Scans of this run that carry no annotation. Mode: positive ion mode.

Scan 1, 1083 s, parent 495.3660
• 117.1264:7
• 133.0738:42
• 161.1525:3
• 169.2135:3
• 177.1733:30
• 213.0629:9
• 221.2268:24
• 227.2765:3
• 239.1339:5
• 257.2712:32
• 265.1931:9
• 283.2966:7
• 301.2112:56
• 302.3109:7
• 327.2166:100
• 328.3628:12
• 363.3910:3
• 407.3622:22
• 408.4043:5
• 451.4234:12
• 452.4708:5

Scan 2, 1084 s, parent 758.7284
• 240.9482:4
• 259.0472:18
• 276.2840:5
• 345.2019:16
• 346.0777:4
• 368.3794:10
• 380.2089:6
• 431.1485:11
• 466.2153:8
• 517.2761:7
• 552.2782:7
• 603.2333:5
• 638.2050:4
• 654.7493:11
• 655.3929:7
• 663.9359:14
• 664.8028:4
• 689.3393:6
• 697.9926:31
• 699.0078:8
• 706.1697:7
• 707.0270:100
• 707.9508:18
• 738.9417:4
• 739.6031:7
• 740.7287:28
• 741.5395:39
• 742.4565:4

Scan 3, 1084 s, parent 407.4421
• 360.3837:100
• 391.3282:2

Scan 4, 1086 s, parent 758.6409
• 240.9673:9
• 259.2236:24
• 276.2401:11
• 345.2289:25
• 380.3057:9
• 431.2505:15
• 466.2278:11
• 517.2564:12
• 552.2901:12
• 603.1942:9
• 611.9632:10
• 621.3703:6
• 638.4346:6
• 654.7731:17
• 655.5208:16
• 664.0222:16
• 689.1921:6
• 698.0782:49
• 699.0441:10
• 699.7515:5
• 706.7093:100
• 707.5068:93
• 708.5650:10
• 724.3896:6
• 738.6815:6
• 739.5847:13
• 740.7806:42
• 741.5546:51

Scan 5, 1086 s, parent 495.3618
• 117.0778:7
• 133.1291:45
• 177.1078:26
• 213.2039:8
• 221.2473:20
• 257.1844:30
• 258.3220:5
• 265.2210:11
• 283.2722:4
• 301.2610:57
• 302.3604:8
• 309.2642:11
• 327.3225:100
• 328.2539:11
• 363.3161:3
• 389.3523:3
• 407.4283:23
• 451.3457:15
• 452.4128:3
• 477.1389:4

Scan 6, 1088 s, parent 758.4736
• 155.1234:4
• 241.0087:5
• 259.1578:17
• 276.2913:7
• 345.2059:20
• 380.1842:5
• 431.3075:11
• 466.2845:8
• 517.2949:9
• 552.3188:6
• 603.2327:6
• 620.8768:6
• 638.4081:5
• 655.0555:20
• 656.0660:4
• 663.7270:4
• 664.4286:8
• 689.3320:4
• 697.7651:19
• 698.5005:19
• 699.4310:5
• 706.9119:100
• 707.7752:19
• 708.7168:5
• 738.7100:4
• 739.7578:7
• 740.9938:49
• 741.8975:12

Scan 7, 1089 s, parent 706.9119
• 155.1262:7
• 173.0950:3
• 259.0803:17
• 276.3011:8
• 327.2706:2
• 345.2839:9
• 380.2751:7
• 431.2833:10
• 449.4600:3
• 466.3121:7
• 517.1853:8
• 535.2756:4
• 552.1937:3
• 568.9041:3
• 603.2612:4
• 611.9061:29
• 612.9568:5
• 620.8222:24
• 638.3393:4
• 654.9464:25
• 655.8460:9
• 663.8381:100
• 664.6693:28
• 665.8795:6
• 667.0407:2
• 686.4374:2
• 688.9959:7
• 689.7106:4

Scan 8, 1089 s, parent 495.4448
• 117.1218:8
• 133.1311:43
• 161.2014:2
• 169.2166:3
• 177.0892:29
• 213.1065:10
• 221.2234:20
• 222.1581:2
• 239.2276:4
• 257.2629:30
• 258.2784:5
• 265.2231:8
• 283.3259:7
• 301.2432:63
• 302.3409:8
• 327.2575:100
• 328.3211:12
• 389.2635:3
• 407.4083:23
• 408.4282:5
• 451.3827:16
• 452.2984:4
• 477.3578:3

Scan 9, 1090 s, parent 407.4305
• 360.3670:100
• 361.4120:26
• 362.4302:4

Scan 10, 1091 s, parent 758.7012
• 155.1084:3
• 240.9952:6
• 259.2188:14
• 276.1888:6
• 345.2251:18
• 346.3107:4
• 363.2430:3
• 380.2552:6
• 431.2479:11
• 466.3505:9
• 517.2418:7
• 552.2444:7
• 603.1320:6
• 611.6859:4
• 620.9187:4
• 638.3989:4
• 654.9600:19
• 664.0103:11
• 689.2122:4
• 697.7545:17
• 698.4698:19
• 706.9659:100
• 707.9169:20
• 708.8998:4
• 724.4963:4
• 739.6415:5
• 741.0567:49
• 742.0566:14

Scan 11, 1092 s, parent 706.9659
• 155.1469:18
• 173.2021:10
• 241.1101:6
• 259.1602:11
• 276.2405:10
• 326.9333:14
• 345.1450:15
• 346.1766:7
• 380.2160:12
• 412.7763:5
• 431.1821:25
• 432.2981:6
• 449.2389:10
• 466.3343:18
• 517.0781:12
• 552.2303:8
• 568.8849:8
• 611.9611:35
• 620.5916:17
• 621.4426:19
• 638.3516:5
• 654.6569:31
• 655.4896:23
• 656.3969:9
• 663.7339:100
• 664.4898:65
• 665.4122:7
• 689.5311:10

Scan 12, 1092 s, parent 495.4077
• 111.1505:3
• 133.1297:42
• 134.1673:3
• 177.1616:25
• 213.1956:5
• 221.1549:21
• 239.2380:4
• 257.2556:29
• 258.2430:5
• 265.1341:13
• 283.2928:4
• 301.2442:56
• 302.2522:9
• 309.3739:12
• 310.2852:2
• 327.3171:100
• 328.3954:13
• 389.2773:2
• 451.4294:13
• 452.4547:4
• 477.1076:4

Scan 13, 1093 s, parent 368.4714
• 135.1681:4
• 143.1778:3
• 147.1603:6
• 149.1652:4
• 161.2075:3
• 165.2034:8
• 167.1743:3
• 175.1244:6
• 183.2199:2
• 185.2255:4
• 197.2315:3
• 203.1758:6
• 213.2533:3
• 233.2114:3
• 235.2652:12
• 239.1690:6
• 245.1960:5
• 255.2935:5
• 315.3108:20
• 333.3407:100

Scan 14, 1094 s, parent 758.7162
• 155.1500:5
• 240.9487:7
• 259.0845:23
• 276.2322:10
• 345.1078:25
• 346.1667:6
• 380.2374:7
• 431.2178:20
• 466.3647:12
• 517.2263:10
• 552.3213:8
• 603.2720:7
• 612.0761:6
• 621.5242:6
• 638.3394:5
• 654.7433:18
• 655.5206:18
• 663.9364:19
• 665.0123:5
• 689.2892:7
• 698.0847:43
• 698.9820:10
• 706.7432:82
• 707.5195:100
• 739.5330:9
• 740.7346:36
• 741.5243:44
• 742.5176:6

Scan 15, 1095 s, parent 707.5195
• 155.0070:9
• 259.2180:29
• 276.2623:13
• 326.8015:4
• 345.2869:24
• 363.3242:10
• 380.2275:12
• 381.3613:4
• 431.2786:20
• 466.2321:16
• 517.3375:6
• 518.2075:5
• 552.2693:6
• 569.4075:6
• 603.1566:17
• 611.7112:23
• 612.7112:4
• 620.8502:17
• 621.9207:4
• 654.9863:66
• 655.6805:24
• 663.6568:100
• 664.4268:76
• 665.4597:10
• 688.7375:5
• 689.3874:12
• 691.3088:4
• 698.0955:9

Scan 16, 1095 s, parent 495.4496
• 133.1464:38
• 134.1597:2
• 177.1941:27
• 221.1757:19
• 239.1806:5
• 257.2236:30
• 265.2626:13
• 283.2741:4
• 301.2479:57
• 302.1963:10
• 309.2945:11
• 327.2870:100
• 328.3519:15
• 345.3631:3
• 363.4365:3
• 389.2919:4
• 407.3746:23
• 451.3123:12
• 452.3889:3
• 477.3385:3

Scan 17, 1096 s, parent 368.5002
• 123.1641:7
• 135.1794:4
• 147.1912:3
• 149.1497:4
• 153.1982:3
• 175.1417:5
• 179.0698:7
• 193.0592:6
• 199.2389:4
• 203.1986:4
• 211.2693:3
• 212.9979:3
• 217.1841:5
• 219.1994:6
• 231.2535:4
• 235.2962:10
• 245.1663:4
• 249.3059:7
• 253.2659:2
• 255.2932:2
• 263.3007:6
• 315.3687:16
• 333.3496:100
• 352.2367:5

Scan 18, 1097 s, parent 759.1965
• 241.0207:7
• 259.1405:27
• 276.3018:9
• 345.2332:28
• 368.4436:13
• 380.2839:8
• 431.2659:16
• 466.2158:11
• 517.0434:12
• 552.0947:13
• 603.2101:6
• 611.9533:10
• 621.0668:9
• 654.7049:20
• 655.5335:16
• 663.6478:6
• 664.2499:19
• 689.2518:6
• 698.0502:48
• 699.0446:19
• 706.6755:95
• 707.4469:100
• 708.4432:15
• 709.4556:6
• 739.6582:7
• 740.7635:37
• 741.5717:58
• 742.5169:12

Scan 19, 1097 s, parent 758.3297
• 155.0849:5
• 241.2157:7
• 259.1480:29
• 276.2498:8
• 345.2212:29
• 374.4442:8
• 380.1952:9
• 431.2020:22
• 466.3064:12
• 517.1655:13
• 552.2304:14
• 603.1842:9
• 612.0428:6
• 638.2658:8
• 654.6935:19
• 655.4950:20
• 663.7090:14
• 664.4960:13
• 689.3002:6
• 698.0056:49
• 698.9434:6
• 706.7432:100
• 707.4659:96
• 708.7459:6
• 724.3016:7
• 739.3592:8
• 740.7589:49
• 741.4872:51

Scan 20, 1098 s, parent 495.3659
• 133.0892:42
• 177.1182:30
• 213.1158:7
• 221.2476:20
• 227.2296:6
• 239.1942:5
• 257.2253:32
• 258.2648:4
• 265.2338:11
• 283.2236:4
• 301.2800:51
• 309.2774:12
• 327.2917:100
• 328.3353:13
• 363.3849:3
• 389.3206:4
• 407.4017:20
• 408.4142:5
• 451.4123:14
• 452.4843:3

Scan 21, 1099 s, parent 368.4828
• 143.0447:3
• 167.1982:4
• 179.1841:4
• 181.2088:2
• 193.2374:7
• 197.0821:2
• 199.2091:2
• 205.1868:3
• 213.0354:5
• 217.2732:5
• 219.2031:3
• 225.2793:3
• 231.2837:5
• 237.2350:3
• 239.1691:3
• 256.2917:2
• 263.2840:3
• 277.2585:5
• 291.2620:4
• 333.3089:100

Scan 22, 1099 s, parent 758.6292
• 241.0403:9
• 259.0959:28
• 276.2531:10
• 327.1214:6
• 345.1179:25
• 363.3539:5
• 380.2356:8
• 431.1091:20
• 449.3233:5
• 466.3301:9
• 517.1938:13
• 552.1806:7
• 603.2177:8
• 612.0958:6
• 638.2818:6
• 654.7471:18
• 655.5376:16
• 664.0261:16
• 689.2344:7
• 698.0219:52
• 698.9016:11
• 706.6833:85
• 707.4476:100
• 708.4531:12
• 738.8119:6
• 739.6540:11
• 740.7918:42
• 741.6052:52

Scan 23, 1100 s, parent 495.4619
• 133.1080:38
• 177.1272:28
• 213.2513:8
• 221.1678:22
• 222.1835:2
• 239.2943:4
• 257.2158:34
• 258.2775:4
• 265.3007:12
• 283.1309:6
• 301.2039:55
• 302.2399:11
• 309.1833:11
• 327.2483:100
• 328.2308:12
• 363.4123:3
• 389.2527:4
• 407.4261:20
• 451.4461:17
• 452.5419:4
• 477.4519:2

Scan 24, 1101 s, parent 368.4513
• 135.1413:3
• 139.1565:4
• 151.1444:4
• 163.1961:4
• 171.1953:3
• 175.1522:3
• 179.2167:3
• 183.1485:3
• 189.2149:2
• 203.1341:2
• 209.0516:2
• 213.0813:2
• 223.1337:2
• 231.1847:2
• 235.2848:4
• 263.2174:3
• 333.3647:56
• 350.4082:100
• 351.3808:64
• 352.3365:4

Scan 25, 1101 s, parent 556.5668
• 177.1197:2
• 371.2696:100
• 372.3082:16
• 537.5041:4
• 539.2969:38
• 540.3151:9

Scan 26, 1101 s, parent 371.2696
• 134.1678:8
• 175.2208:4
• 177.1251:100
• 178.2318:10
• 195.1623:2
• 221.2569:37
• 222.2171:3
• 239.2073:7
• 265.2049:33
• 266.3113:4
• 283.2014:50
• 284.3442:5
• 309.2029:7
• 327.3500:33
• 328.2719:4
• 353.3345:21
• 354.3456:3

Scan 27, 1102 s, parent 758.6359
• 155.1976:4
• 240.9803:5
• 259.1888:15
• 276.1852:5
• 345.2805:16
• 380.2840:7
• 431.2808:8
• 466.2179:7
• 517.2015:9
• 552.2767:7
• 603.2606:7
• 612.0273:5
• 621.0959:4
• 654.9690:16
• 656.0014:5
• 663.7293:10
• 664.4028:7
• 689.2523:5
• 697.7394:20
• 698.5214:24
• 706.9519:100
• 707.9379:23
• 738.6907:5
• 739.7131:10
• 740.8546:27
• 741.4748:30
• 742.5544:7
• 756.6746:4

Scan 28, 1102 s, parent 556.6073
• 371.2815:100
• 372.3586:16
• 537.5766:4
• 539.2730:35
• 540.3062:10

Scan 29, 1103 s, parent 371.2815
• 89.1088:48
• 133.0937:100
• 134.0889:6
• 175.2081:3
• 177.0885:82
• 178.1573:7
• 221.2771:30
• 222.1935:2
• 265.1395:30
• 266.1649:4
• 283.3149:46
• 284.1766:5
• 309.3433:5
• 327.2969:31
• 328.3550:4
• 353.3230:19
• 354.3820:5

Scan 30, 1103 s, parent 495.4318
• 117.1504:7
• 133.1392:43
• 177.1105:28
• 213.1992:9
• 221.1599:19
• 227.2864:5
• 257.2455:30
• 265.2053:11
• 283.2775:6
• 301.2310:52
• 302.2808:7
• 309.2414:9
• 327.2580:100
• 328.2383:12
• 345.2033:2
• 363.3816:3
• 389.2501:3
• 407.3763:21
• 408.4671:5
• 451.4804:14
• 452.4373:3
• 477.1875:3

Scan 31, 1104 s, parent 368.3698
• 97.1150:7
• 109.1417:3
• 111.1313:11
• 121.0759:2
• 153.1893:2
• 175.1966:3
• 179.1191:3
• 181.1651:3
• 183.0500:3
• 185.0773:2
• 191.2128:2
• 207.2607:7
• 219.1576:3
• 223.2607:3
• 245.2167:2
• 251.2761:3
• 333.3692:57
• 350.4223:100
• 351.3848:81
• 352.3467:3

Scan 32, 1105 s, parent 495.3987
• 133.0898:47
• 134.1385:3
• 161.1774:3
• 169.0770:2
• 177.1470:29
• 205.1088:2
• 239.2209:6
• 257.2253:37
• 258.2656:4
• 265.2155:8
• 283.3177:6
• 301.2431:61
• 302.3425:11
• 309.2525:13
• 327.2899:100
• 328.2691:16
• 345.1689:4
• 363.4418:2
• 389.3203:4
• 407.4092:24
• 408.5016:5
• 451.4549:13
• 452.4013:3

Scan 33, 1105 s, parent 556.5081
• 133.1284:2
• 177.2180:2
• 371.3230:100
• 372.3236:16
• 537.5090:3
• 538.7755:3
• 539.4010:32
• 540.3044:9

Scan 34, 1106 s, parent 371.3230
• 89.0703:49
• 133.1343:100
• 175.1026:3
• 177.2272:94
• 195.1518:3
• 221.1892:30
• 222.2507:3
• 265.2846:33
• 283.2907:44
• 284.3285:6
• 309.2906:8
• 327.3193:32
• 328.2937:4
• 353.2699:17
• 354.3214:2

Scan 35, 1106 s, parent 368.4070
• 125.1518:4
• 133.1578:2
• 135.1790:5
• 151.1133:2
• 153.1478:4
• 161.1078:3
• 167.1097:6
• 175.1566:4
• 179.2021:7
• 181.1684:5
• 189.1751:3
• 193.1202:6
• 199.1501:3
• 219.2743:3
• 221.2810:6
• 223.2781:2
• 235.2114:6
• 263.2777:3
• 269.2056:2
• 291.3167:3
• 333.3391:65
• 350.4232:100
• 351.4056:83
• 352.4015:6

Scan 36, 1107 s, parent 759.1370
• 173.1653:5
• 241.0364:10
• 259.2106:26
• 276.1381:5
• 345.2471:20
• 369.4406:6
• 374.4151:6
• 380.2297:7
• 431.2580:11
• 466.3724:10
• 517.3008:10
• 552.2659:10
• 603.2198:5
• 612.0333:5
• 620.8901:8
• 654.9938:23
• 663.7370:11
• 664.4847:5
• 697.7100:15
• 698.5287:26
• 707.0093:100
• 708.0250:26
• 714.7562:5
• 738.7150:7
• 739.6702:14
• 741.2709:80
• 756.5249:5
• 757.4682:5

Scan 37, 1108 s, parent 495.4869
• 133.1278:39
• 134.1401:3
• 161.1762:2
• 169.2148:2
• 177.1739:29
• 213.1086:7
• 221.1562:23
• 227.2847:3
• 239.2072:5
• 257.2390:34
• 265.1598:10
• 283.2496:5
• 301.2385:55
• 302.3641:8
• 309.3480:10
• 327.2361:100
• 328.3004:13
• 389.2880:5
• 407.4984:22
• 451.4192:20
• 452.4897:3

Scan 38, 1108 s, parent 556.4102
• 371.3176:100
• 372.3430:17
• 537.4858:3
• 539.3807:33
• 540.4284:9

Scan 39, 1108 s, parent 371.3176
• 89.0779:46
• 133.1592:100
• 175.0801:4
• 177.0960:86
• 195.1324:2
• 221.1425:29
• 222.1708:3
• 223.1937:2
• 239.2145:5
• 265.2088:30
• 266.2799:3
• 283.2126:42
• 284.2760:5
• 309.2356:8
• 327.3457:32
• 328.3714:4
• 353.3383:19
• 354.2729:4

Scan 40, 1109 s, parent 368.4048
• 97.1022:16
• 137.1804:3
• 139.1484:6
• 171.1269:3
• 179.2140:5
• 189.2230:3
• 193.2312:6
• 203.2457:4
• 205.2035:2
• 207.2429:5
• 227.1626:3
• 233.2463:3
• 251.2364:5
• 263.2051:5
• 277.3444:4
• 281.2177:3
• 350.3783:100
• 351.3585:92

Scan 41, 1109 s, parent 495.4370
• 111.1217:4
• 133.1099:44
• 177.1189:28
• 213.1265:7
• 221.2542:21
• 227.2163:7
• 239.1273:6
• 257.2196:34
• 258.2078:4
• 265.2159:10
• 283.2622:8
• 301.2761:57
• 302.3584:8
• 309.2317:13
• 327.3048:100
• 328.3646:11
• 345.3296:4
• 363.3850:3
• 389.4556:4
• 407.3892:24
• 408.4688:4
• 451.4120:16
• 452.4377:4
• 457.4030:3
• 475.3553:4
• 476.3219:5
• 477.2891:5
• 479.5363:6

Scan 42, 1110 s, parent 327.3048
• 89.0814:36
• 133.1057:100
• 134.1415:7
• 177.2145:62
• 221.1427:36
• 222.1189:3
• 239.2868:18
• 265.1117:3
• 283.3546:14
• 284.0977:4
• 309.2131:21
• 310.2696:3

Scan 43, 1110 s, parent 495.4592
• 133.1734:41
• 169.0577:2
• 177.1093:28
• 205.1799:2
• 213.1169:7
• 221.1110:23
• 222.2014:3
• 257.2054:30
• 265.2972:13
• 283.1846:5
• 301.2052:53
• 302.1806:10
• 309.2026:10
• 327.2570:100
• 328.2209:14
• 363.4305:3
• 389.1630:4
• 407.3845:20
• 408.4366:4
• 451.4645:13
• 452.4695:4
• 477.1804:2

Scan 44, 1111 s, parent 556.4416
• 177.1775:3
• 371.3904:100
• 372.3545:17
• 537.5023:3
• 539.3168:34
• 540.3618:10

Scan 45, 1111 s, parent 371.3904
• 89.0984:43
• 133.1065:100
• 134.1436:6
• 177.1459:87
• 178.1474:6
• 221.1737:30
• 222.2391:3
• 239.1189:4
• 265.2358:28
• 266.1030:2
• 283.2649:40
• 284.3403:5
• 309.3013:5
• 327.3323:29
• 328.3740:6
• 353.2628:15
• 354.3416:3

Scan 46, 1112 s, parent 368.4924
• 123.1582:2
• 133.1522:3
• 147.1219:3
• 149.1775:5
• 153.1358:3
• 161.1550:3
• 163.0830:3
• 165.2080:3
• 167.1291:2
• 175.1663:7
• 179.1763:5
• 181.2014:2
• 189.1941:3
• 193.2177:8
• 207.1586:6
• 211.2009:4
• 221.2736:5
• 245.2548:2
• 249.3104:5
• 263.3046:5
• 277.3138:3
• 333.3928:59
• 350.4308:100

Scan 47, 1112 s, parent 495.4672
• 133.1066:47
• 161.1676:2
• 177.2304:32
• 213.0948:9
• 221.2470:20
• 239.2542:5
• 257.2090:33
• 258.2512:4
• 265.2316:11
• 283.1736:7
• 301.2661:64
• 302.3458:9
• 309.2210:13
• 327.2941:100
• 328.3412:13
• 345.3239:4
• 363.4008:3
• 384.3196:3
• 389.3496:4
• 407.3834:23
• 408.4723:6
• 451.2820:17
• 452.4181:3
• 457.3072:3
• 475.4091:5
• 476.4449:5
• 477.3335:9
• 479.4346:8

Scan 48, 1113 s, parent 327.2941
• 117.0141:3
• 175.0300:2
• 194.9946:13
• 221.2096:100
• 239.2613:63
• 265.1687:22
• 283.2595:60
• 284.3457:19
• 309.2796:46

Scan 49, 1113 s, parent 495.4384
• 117.1309:6
• 177.1482:24
• 178.1106:3
• 213.1187:8
• 239.2394:5
• 257.2102:29
• 258.2771:5
• 265.2037:11
• 283.3083:6
• 301.2486:57
• 302.3508:7
• 309.3105:11
• 327.2893:100
• 328.3318:12
• 345.2989:3
• 389.1635:4
• 407.4016:20
• 451.3468:15
• 452.5208:3
• 477.3394:2

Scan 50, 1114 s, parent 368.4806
• 83.1112:6
• 109.1492:3
• 142.9669:2
• 151.1506:3
• 153.1824:4
• 165.2023:7
• 171.1918:2
• 189.2339:7
• 199.1565:4
• 203.2154:6
• 211.2203:3
• 217.2037:4
• 223.2711:4
• 227.2471:3
• 235.2364:9
• 241.2442:4
• 245.2725:3
• 249.3148:8
• 251.2621:6
• 255.3071:3
• 259.3232:2
• 263.2777:6
• 269.1352:3
• 281.3237:2
• 291.3364:4
• 315.3795:26
• 350.4146:100
• 351.3197:90

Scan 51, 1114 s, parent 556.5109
• 133.1348:2
• 177.2105:2
• 371.2410:100
• 372.3609:15
• 537.3845:3
• 539.2936:38
• 540.3742:11

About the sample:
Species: Natrarchaeobius chitinivorans
Acquired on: LTQ XL
Sample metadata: setting: hypersaline lake isolate; material: archaeal biomass lipid extract
Project: Lipidome of archaea From Hypersaline Lakes2
